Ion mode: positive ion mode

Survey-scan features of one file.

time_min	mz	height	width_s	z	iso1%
18.55	337.819	1.4e1	9	-	-
18.55	163.940	1.4e1	7	-	-
18.55	276.857	1.0e1	7	-	-
18.55	158.002	6.1e0	10	-	-
18.57	298.078	1.7e1	9	-	-
18.57	376.844	1.2e1	11	-	-
18.57	647.606	9.1e0	10	-	-
18.59	125.966	2.3e1	17	-	-
18.59	149.952	1.2e1	9	-	-
18.60	448.772	1.2e1	8	-	-
18.60	342.809	1.1e1	9	-	-
18.62	171.969	7.1e0	5	-	-
18.65	303.871	2.5e1	10	-	-
18.65	185.985	2.4e1	24	-	-
18.65	156.967	2.0e1	4	-	-
18.65	116.950	1.6e1	8	-	-
18.65	334.851	9.1e0	8	-	-
18.67	147.953	3.1e1	13	-	-
18.67	146.955	1.8e1	6	-	-
18.67	155.969	1.1e1	9	-	-
18.69	450.768	1.2e1	6	-	-
18.69	305.844	9.1e0	10	-	-
18.69	374.839	8.0e0	12	-	-
18.71	304.847	2.3e1	14	-	-
18.71	163.942	1.9e1	7	-	-
18.71	102.966	1.6e1	15	-	-
18.71	188.982	1.0e1	11	-	-
18.71	148.946	4.1e0	11	-	-
18.72	223.067	2.6e1	10	-	-
18.72	298.861	2.0e1	16	-	-
18.74	182.963	3.8e1	52	-	-
18.74	223.986	7.6e0	6	-	-
18.74	282.053	7.1e0	6	-	-
18.76	147.950	2.9e1	15	-	-
18.76	385.836	1.7e1	16	-	-
18.76	195.913	1.4e1	15	-	-
18.77	297.084	3.4e1	7	-	-
18.77	388.836	1.7e1	8	-	-
18.77	379.845	1.3e1	8	-	-
18.77	552.656	1.0e1	5	-	-
